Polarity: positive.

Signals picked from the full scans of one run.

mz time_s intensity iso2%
526.290 353 7.1e3 -
355.210 353 3.9e3 -
354.283 354 4.2e3 -
502.292 354 1.6e4 -
568.338 354 5.9e3 -
542.321 354 7.4e3 -
604.290 354 3.7e3 -
279.647 355 1.8e4 -
790.553 355 3.6e3 -
147.035 355 4.8e3 -
544.338 355 2.0e4 5
255.945 355 1.2e4 -
291.646 355 6.6e3 -
125.085 355 4.6e3 -
442.349 355 4.4e3 -
291.196 356 6.4e3 -
218.151 356 5.0e3 -
440.277 356 4.5e3 -
437.189 356 3.6e3 -
126.990 357 5.1e3 -
73.532 357 5.4e3 -
229.139 357 4.5e3 -
272.936 357 8.3e3 -
282.903 357 4.0e3 -
398.327 358 1.1e4 -
521.197 358 6.1e3 -
282.625 358 5.0e3 -
564.243 358 3.6e3 -
503.185 358 7.5e3 -
548.269 358 4.7e3 -
570.280 359 8.0e3 -
318.133 359 6.0e3 -
303.648 359 1.8e4 -
579.292 359 1.4e4 10
635.248 359 1.1e4 -
619.281 359 8.8e3 -
524.272 359 7.9e3 -
318.127 359 6.9e3 -
302.214 359 4.9e3 -
500.273 360 1.6e4 -
516.243 360 1.3e4 -
590.322 360 1.1e4 -
460.279 360 1.1e4 -
561.281 360 4.7e3 -
473.197 360 2.5e4 -
337.274 360 1.8e4 -
479.187 360 1.5e4 -
457.399 360 1.1e4 -
497.198 360 1.1e4 -
455.187 360 7.1e3 -
540.236 360 5.7e3 -
478.514 360 5.3e3 -
259.127 360 5.0e3 -
361.273 360 1.5e4 -
349.102 360 8.2e3 -
321.213 361 2.2e4 -
188.919 361 1.7e4 -
318.877 361 1.2e4 -
319.194 361 8.3e3 -
273.956 361 6.7e3 -
77.038 361 6.6e3 -
100.111 361 6.1e3 -
229.142 361 4.4e3 -
132.052 361 3.5e3 -
279.092 361 1.1e4 -
627.296 361 8.0e3 -
322.137 361 7.5e3 -
558.291 361 6.3e3 -
483.249 361 6.2e3 -
459.355 361 1.6e4 -
621.298 361 1.6e4 -
321.624 361 1.5e4 -
271.660 361 1.4e4 -
628.293 361 8.3e3 -
520.753 361 7.3e3 -
313.634 361 6.1e3 -
279.821 361 5.4e3 -
539.313 361 5.3e3 -
589.793 361 5.1e3 -
588.311 361 3.7e3 -
544.579 361 3.5e3 -
240.099 361 3.5e3 -
621.291 362 1.6e4 -
327.077 362 6.3e3 -
283.657 362 4.3e3 -
333.622 362 4.1e3 -
472.340 363 6.9e3 -
436.285 363 5.7e3 -
605.549 364 6.6e3 -
289.153 364 3.9e3 -
330.336 365 1.1e4 -
272.936 365 7.8e3 -
236.999 365 5.2e3 -
282.903 365 4.1e3 -
370.354 365 4.1e3 -
371.265 366 7.7e3 -
272.933 366 7.4e3 -
788.616 366 5.0e3 -
126.994 366 4.9e3 -
787.602 366 3.8e3 -
